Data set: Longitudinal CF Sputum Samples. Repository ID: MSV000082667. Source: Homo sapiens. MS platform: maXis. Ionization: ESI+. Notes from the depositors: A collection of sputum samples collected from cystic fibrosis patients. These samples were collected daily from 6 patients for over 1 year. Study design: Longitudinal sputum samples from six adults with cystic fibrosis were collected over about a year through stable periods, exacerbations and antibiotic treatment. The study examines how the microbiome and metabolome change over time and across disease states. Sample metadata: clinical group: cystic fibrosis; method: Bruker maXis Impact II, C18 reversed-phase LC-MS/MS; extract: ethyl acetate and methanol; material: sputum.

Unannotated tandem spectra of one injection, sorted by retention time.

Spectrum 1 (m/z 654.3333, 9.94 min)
strong (>30%): 637.3119 582.2519 581.2427
medium (5-30%): 638.3190 526.1851 525.1862 393.0880 337.0240 329.1600 325.1596 323.1525 293.1346 223.0927 221.1120 209.0801 193.0842 181.0859 123.0390

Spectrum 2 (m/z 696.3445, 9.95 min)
strong (>30%): 659.2894 581.2418
medium (5-30%): 660.2968 638.3107 637.3006 582.2457 526.1898 525.1868 393.0894 337.1699 337.0268 295.1503 237.1135 221.1147 181.0834 137.0529 123.0380 121.0570

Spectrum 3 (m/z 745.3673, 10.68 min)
strong (>30%): 184.0709
medium (5-30%): 387.2032 385.1919 369.1887 329.1599 327.1386 323.1424 267.1126 255.1200 253.1036 237.1084 235.1310 197.0760 195.1002 181.0802 137.0560 123.0383 95.0812

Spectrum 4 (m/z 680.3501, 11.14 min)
strong (>30%): 643.2935
medium (5-30%): 644.2974 621.3118 565.2483 510.1882 509.1858 453.1216 335.1761 279.1146 271.2055 223.0529
weak (<5%): 215.1426

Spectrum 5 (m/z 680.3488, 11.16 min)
strong (>30%): 643.2948
medium (5-30%): 644.2979 621.3093 565.2468 510.1903 509.1870 453.1270 335.1788 279.1149 223.0511
weak (<5%): 271.2045

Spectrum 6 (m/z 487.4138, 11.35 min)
strong (>30%): 487.4156
medium (5-30%): 485.4037 431.3538 223.0905 209.0786 197.0789 183.0566 181.0801 179.0990 179.0671 137.0535 123.0383
weak (<5%): 329.1567

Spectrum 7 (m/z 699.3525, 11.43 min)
strong (>30%): 184.0717 123.0392
medium (5-30%): 385.1837 353.1953 341.1566 325.1656 313.1641 311.1470 267.1182 255.1207 239.0882 237.1078 221.1133 209.0778 207.0980 197.0760 193.0863 137.0548

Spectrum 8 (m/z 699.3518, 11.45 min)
strong (>30%): 184.0738
medium (5-30%): 381.1929 345.1510 343.1713 341.1677 279.1176 267.1256 255.1215 253.1054 251.1282 237.1091 235.1322 209.0755 183.0624 181.0810 137.0559 125.0151 123.0387

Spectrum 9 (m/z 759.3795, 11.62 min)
strong (>30%): 184.0721
medium (5-30%): 383.1711 369.1877 341.1588 295.1525 255.1202 253.1048 211.0929 209.0768 197.0802 195.0969 181.0829 146.9795 137.0548 123.0384
weak (<5%): 757.5304 193.0852 86.0915

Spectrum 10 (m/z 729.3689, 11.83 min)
strong (>30%): 184.0714
medium (5-30%): 427.2351 381.1922 339.2885 335.1845 267.1156 255.1224 251.1231 223.0926 209.0760 193.0805 183.0632 181.0857 179.0656 137.0545 124.9956 123.0372 121.0610

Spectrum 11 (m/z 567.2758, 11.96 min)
strong (>30%): 310.3114 282.2799
medium (5-30%): 327.3367 311.3131 309.3264 299.3057 283.2831 281.2977 279.1568 267.1243 237.1081 221.1183 209.0778 193.0841 181.0808 137.0538 123.0389 121.0594

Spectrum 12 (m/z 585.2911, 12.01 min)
strong (>30%): 325.1595 209.0794 183.0611 181.0838 137.0540 123.0380
medium (5-30%): 529.4598 329.1542 309.1346 295.1199 255.1206 253.1074 251.1269 195.0998 193.0859 179.1047 179.0653 165.0481

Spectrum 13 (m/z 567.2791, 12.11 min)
strong (>30%): 310.3115 282.2793 123.0385
medium (5-30%): 311.3163 311.1489 309.3280 293.1404 283.2812 281.2958 267.1188 265.1035 251.1255 237.1128 195.0977 193.0837 183.0646 181.0803 137.0544

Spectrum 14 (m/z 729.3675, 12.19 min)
strong (>30%): 184.0721
medium (5-30%): 385.1818 367.1685 353.1590 329.1583 297.1280 295.1492 267.1197 255.1195 253.1033 251.1257 237.1090 209.0796 197.0774 195.0971 181.0816 137.0551 123.0366

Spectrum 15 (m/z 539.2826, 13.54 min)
strong (>30%): 282.2809
medium (5-30%): 307.1491 299.3055 293.1730 293.1356 283.2807 281.2946 279.1197 265.1062 253.1033 237.1101 223.0955 209.0781 195.0973 193.0813 181.0823 123.0388 121.0570

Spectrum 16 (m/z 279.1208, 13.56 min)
strong (>30%): 279.1198
medium (5-30%): 277.1819 261.1138 233.1124 222.1182 221.1149 205.0858 193.0845 165.0857 123.0775 97.0641

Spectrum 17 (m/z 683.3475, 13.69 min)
strong (>30%): 385.1812 369.1920 329.1537 325.1628 313.1602 255.1205 237.1108 223.0931 211.0962 209.0742 197.0780 181.0818 137.0552 123.0384
medium (5-30%): 495.2664 351.1737 221.1141 179.1017

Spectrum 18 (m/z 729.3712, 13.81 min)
strong (>30%): 686.4414 685.4398 123.0386
medium (5-30%): 687.4443 369.1921 355.1783 341.1647 329.1582 311.1504 255.1209 251.1267 237.1074 223.0947 221.1149 209.0801 195.0992 181.0823 137.0547

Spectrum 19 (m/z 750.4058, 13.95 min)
strong (>30%): 711.3776 710.3853 709.3821
medium (5-30%): 712.3837 437.2141 407.2027 387.1973 385.1875 381.1966 329.1540 295.1534 255.1219 237.1068 223.0939 193.0819 181.0817 137.0545 123.0376
